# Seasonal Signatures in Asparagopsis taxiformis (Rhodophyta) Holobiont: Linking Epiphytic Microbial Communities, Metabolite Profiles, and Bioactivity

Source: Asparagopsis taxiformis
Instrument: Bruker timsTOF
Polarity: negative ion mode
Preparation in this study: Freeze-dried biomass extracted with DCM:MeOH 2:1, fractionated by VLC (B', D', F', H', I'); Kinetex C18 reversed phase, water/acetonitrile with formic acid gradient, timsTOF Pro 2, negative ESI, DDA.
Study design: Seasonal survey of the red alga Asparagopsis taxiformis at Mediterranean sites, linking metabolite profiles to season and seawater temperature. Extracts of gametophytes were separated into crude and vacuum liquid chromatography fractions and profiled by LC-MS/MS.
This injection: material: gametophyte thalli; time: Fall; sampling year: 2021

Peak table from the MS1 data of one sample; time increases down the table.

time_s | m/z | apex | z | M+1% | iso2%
435 | 293.1779 | 1.0e4 | 1 | 19 | -
435 | 335.2226 | 6.5e3 | - | - | -
436 | 421.2262 | 4.6e4 | 1 | 22 | 7
436 | 249.1861 | 1.7e4 | 1 | 22 | -
436 | 714.9278 | 1.6e4 | 1 | 20 | -
438 | 299.2594 | 5.6e3 | - | - | -
444 | 225.1862 | 5.9e3 | - | - | -
447 | 339.2000 | 2.0e4 | 1 | 21 | -
449 | 337.2384 | 5.2e3 | - | - | -
450 | 213.1860 | 8.5e3 | - | - | -
450 | 333.2204 | 6.0e3 | - | - | -
450 | 653.3008 | 5.8e3 | 1 | 39 | -
450 | 606.9974 | 5.5e3 | 1 | 25 | 38
452 | 337.2056 | 6.0e3 | - | - | -
454 | 716.9439 | 8.4e3 | 1 | 28 | -
458 | 297.2437 | 2.0e4 | 1 | 21 | -
458 | 379.1680 | 5.1e3 | - | - | -
458 | 377.1694 | 4.5e3 | - | - | -
461 | 473.2825 | 1.5e4 | 1 | 29 | -
461 | 323.1868 | 5.3e3 | - | - | -
463 | 251.2018 | 8.5e3 | - | - | -
465 | 299.2018 | 3.7e4 | 1 | 23 | -
467 | 289.0095 | 1.0e4 | - | - | -
469 | 609.0135 | 4.2e3 | - | - | -
470 | 447.1375 | 5.2e3 | - | - | -
470 | 472.9113 | 4.5e3 | - | - | -
471 | 239.2017 | 1.3e4 | 1 | 15 | -
472 | 233.1547 | 1.5e5 | 1 | 16 | 2
472 | 221.1546 | 5.8e3 | - | - | -
473 | 247.1706 | 5.0e3 | - | - | -
475 | 255.2331 | 8.7e4 | 1 | 18 | 2
475 | 592.6650 | 6.0e3 | - | - | -
475 | 590.6671 | 5.7e3 | - | - | -
476 | 419.2799 | 5.8e3 | 1 | 31 | -
478 | 301.2174 | 1.3e4 | - | - | -
479 | 227.2017 | 3.8e5 | 1 | 16 | 1
481 | 491.3223 | 8.6e3 | 1 | 25 | -
481 | 551.3433 | 6.9e3 | 1 | 35 | -
482 | 253.2172 | 1.9e4 | 1 | 19 | -
483 | 840.8239 | 6.5e3 | 1 | 23 | -
484 | 579.0493 | 1.3e4 | - | - | -
484 | 581.0459 | 9.9e3 | - | - | -
485 | 277.2174 | 3.3e4 | 1 | 20 | -
485 | 577.0522 | 7.1e3 | - | - | -
487 | 250.1447 | 9.3e3 | - | - | -
489 | 485.0764 | 4.6e3 | - | - | -
496 | 205.1597 | 3.3e6 | 1 | 15 | 1
496 | 666.0592 | 4.3e3 | - | - | -
497 | 281.2485 | 2.5e4 | 1 | 22 | -
497 | 221.1547 | 7.7e3 | - | - | -
497 | 460.1479 | 4.8e3 | - | - | -
498 | 253.2172 | 2.6e5 | 1 | 18 | -
498 | 172.9104 | 1.6e4 | - | - | -
498 | 186.9260 | 7.3e3 | - | - | -
498 | 424.1715 | 4.7e3 | - | - | -
502 | 291.1966 | 2.8e4 | 1 | 24 | -
502 | 505.3528 | 1.1e4 | - | - | -
503 | 535.1689 | 1.5e4 | 1 | 27 | 37
503 | 499.1923 | 6.9e3 | - | - | -
503 | 559.2136 | 5.8e3 | - | - | -
506 | 303.2329 | 5.5e4 | 1 | 21 | -
506 | 621.4004 | 6.5e3 | 1 | 40 | -
507 | 405.2678 | 7.7e3 | - | - | -
508 | 241.2173 | 1.9e5 | 1 | 16 | 2
511 | 353.3059 | 4.4e4 | 1 | 25 | 3
512 | 279.2329 | 1.3e5 | 1 | 20 | -
512 | 734.9921 | 6.3e3 | - | - | -
514 | 768.9529 | 3.3e4 | 1 | 22 | 85
514 | 766.9559 | 1.6e4 | - | - | -
514 | 772.9473 | 1.2e4 | - | - | -
514 | 545.1981 | 6.3e3 | 1 | 31 | -
514 | 525.3428 | 5.5e3 | - | - | -
515 | 433.3318 | 8.5e3 | 1 | 30 | -
518 | 301.2172 | 2.0e4 | 1 | 20 | -
522 | 439.3061 | 1.5e4 | 1 | 23 | -
524 | 484.3048 | 5.0e3 | - | - | -
525 | 305.1975 | 7.6e4 | 1 | 24 | 8
525 | 267.2330 | 3.3e4 | 1 | 18 | -
525 | 412.3429 | 1.4e4 | - | - | -
525 | 352.3221 | 1.3e4 | 1 | 25 | -
526 | 351.2906 | 2.0e4 | 1 | 29 | -
526 | 443.3163 | 9.0e3 | - | - | -
528 | 341.2698 | 5.4e3 | - | - | -
528 | 659.0499 | 4.3e3 | - | - | -
530 | 428.3382 | 4.3e3 | - | - | -
531 | 305.2488 | 7.3e3 | - | - | -
533 | 534.3024 | 4.6e3 | - | - | -
537 | 255.2332 | 3.0e6 | 1 | 17 | 2
537 | 585.5282 | 5.1e4 | 1 | 44 | 13
537 | 561.4378 | 8.2e3 | 1 | 47 | -
537 | 729.6250 | 7.8e3 | 1 | 55 | -
537 | 323.2208 | 5.8e3 | - | - | -
537 | 697.4061 | 5.5e3 | - | - | -
537 | 663.5051 | 4.9e3 | 1 | 53 | -
537 | 355.2128 | 4.8e3 | - | - | -
537 | 337.2367 | 4.6e3 | - | - | -
541 | 355.3221 | 4.4e3 | - | - | -
546 | 448.3195 | 5.2e3 | - | - | -
547 | 303.2329 | 2.7e4 | 1 | 26 | -
547 | 484.1922 | 7.1e3 | - | - | -
549 | 281.2487 | 9.9e5 | 1 | 20 | 2
549 | 655.4212 | 1.3e5 | 1 | 44 | 11
549 | 691.3975 | 3.5e4 | 1 | 43 | 40
549 | 611.5436 | 1.9e4 | 1 | 51 | -
549 | 498.2082 | 8.7e3 | - | - | -
549 | 447.2362 | 4.7e3 | - | - | -
551 | 331.0566 | 1.4e5 | 1 | 15 | -
551 | 140.9379 | 7.3e3 | - | - | -
551 | 138.9400 | 7.0e3 | - | - | -
553 | 470.2229 | 7.9e3 | 1 | 38 | -
553 | 434.2461 | 7.6e3 | - | - | -
553 | 432.2482 | 6.1e3 | - | - | -
553 | 496.3648 | 6.0e3 | - | - | -
553 | 124.9243 | 5.8e3 | - | - | -
553 | 468.2264 | 5.5e3 | 1 | 47 | -
553 | 126.9221 | 5.0e3 | - | - | -
557 | 695.3116 | 3.7e5 | 1 | 39 | 9
557 | 681.2960 | 1.3e5 | 1 | 38 | -
557 | 671.2673 | 1.6e4 | - | - | -
559 | 269.2487 | 2.1e5 | 1 | 19 | 2
559 | 415.3066 | 3.3e4 | 1 | 25 | -
559 | 401.2909 | 8.8e3 | - | - | -
559 | 599.5438 | 5.9e3 | 1 | 44 | -
560 | 446.2414 | 9.1e3 | - | - | -
562 | 443.2420 | 6.6e4 | - | - | -
562 | 307.2645 | 7.6e3 | - | - | -
564 | 467.2864 | 4.0e4 | - | - | -
564 | 172.9105 | 2.6e4 | - | - | -
564 | 494.3489 | 5.1e3 | - | - | -
568 | 407.2653 | 1.2e5 | 1 | 30 | 11
568 | 445.2394 | 3.1e4 | - | - | -
568 | 444.2443 | 1.9e4 | - | - | -
568 | 672.2925 | 1.4e4 | - | - | -
568 | 553.1354 | 4.4e3 | - | - | -
570 | 479.3740 | 1.2e5 | 1 | 31 | -
570 | 453.2707 | 2.8e4 | 1 | 34 | 14
570 | 465.3582 | 2.1e4 | 1 | 31 | -
570 | 658.2773 | 1.8e4 | 1 | 34 | -
570 | 468.2888 | 1.3e4 | 1 | 39 | 10
570 | 239.0600 | 4.9e3 | - | - | -
570 | 323.2593 | 4.5e3 | - | - | -
574 | 649.2970 | 1.2e4 | 1 | 40 | -
574 | 297.2791 | 5.2e3 | - | - | -
579 | 395.3167 | 2.5e4 | 1 | 26 | -
579 | 157.1235 | 1.3e4 | - | - | -
581 | 295.2644 | 9.8e4 | 1 | 23 | -
581 | 339.3269 | 8.7e4 | 1 | 23 | 3
581 | 567.3899 | 1.4e4 | 1 | 33 | -
583 | 640.3026 | 1.1e4 | 1 | 33 | -
583 | 676.2783 | 9.2e3 | - | - | -
583 | 223.0283 | 8.8e3 | - | - | -
583 | 476.2756 | 6.2e3 | 1 | 34 | -
585 | 686.3080 | 1.4e5 | 1 | 32 | 6
585 | 700.3236 | 8.5e4 | 1 | 32 | 7
585 | 516.2878 | 1.3e4 | 1 | 34 | -
585 | 459.3473 | 9.3e3 | - | - | -
585 | 496.2821 | 4.9e3 | 1 | 44 | -
585 | 556.3006 | 4.8e3 | 1 | 32 | -
585 | 405.0370 | 4.3e3 | - | - | -
587 | 369.3008 | 1.4e4 | 1 | 23 | -
587 | 493.3895 | 6.4e3 | - | - | -
587 | 477.3585 | 4.2e3 | - | - | -
589 | 658.2767 | 3.8e4 | 1 | 28 | 5
589 | 672.2923 | 2.8e4 | 1 | 28 | -
589 | 488.2569 | 5.3e3 | - | - | -
591 | 667.4206 | 1.3e4 | - | - | -
591 | 383.3525 | 1.1e4 | 1 | 36 | -
591 | 365.3418 | 4.3e3 | - | - | -
593 | 473.2818 | 5.4e4 | 1 | 33 | -
593 | 681.2956 | 5.6e3 | - | - | -
594 | 283.2641 | 1.4e6 | 1 | 19 | 2
594 | 613.5592 | 3.9e4 | 1 | 44 | 14
594 | 757.6553 | 7.5e3 | 1 | 60 | -
594 | 832.4727 | 5.1e3 | - | - | -
596 | 661.4712 | 5.7e3 | 1 | 46 | -
598 | 735.3668 | 5.9e3 | - | - | -
600 | 663.3129 | 1.1e4 | - | - | -
600 | 477.3584 | 8.7e3 | - | - | -
600 | 757.4266 | 4.2e3 | - | - | -
602 | 112.9856 | 2.4e4 | - | - | -
602 | 309.2803 | 2.0e4 | 1 | 22 | -
602 | 397.3320 | 8.4e3 | 1 | 22 | -
606 | 367.3578 | 4.7e3 | 1 | 30 | -
607 | 313.0784 | 4.9e3 | - | - | -
609 | 441.2626 | 9.2e3 | - | - | -
609 | 507.4047 | 7.9e3 | - | - | -
609 | 683.3899 | 6.6e3 | - | - | -
609 | 720.2935 | 5.8e3 | - | - | -
609 | 328.2853 | 5.0e3 | - | - | -
609 | 561.4480 | 4.7e3 | 1 | 43 | -
611 | 451.2926 | 1.5e4 | - | - | -
611 | 832.3226 | 4.6e3 | - | - | -
613 | 545.4572 | 1.1e4 | - | - | -
613 | 405.2861 | 1.1e4 | - | - | -
613 | 465.3070 | 4.7e3 | 1 | 37 | -
617 | 311.2955 | 1.3e4 | - | - | -
617 | 547.4216 | 1.3e4 | - | - | -
617 | 546.4161 | 1.2e4 | - | - | -
617 | 452.2941 | 4.5e3 | - | - | -
619 | 389.3090 | 2.7e5 | 1 | 28 | 6
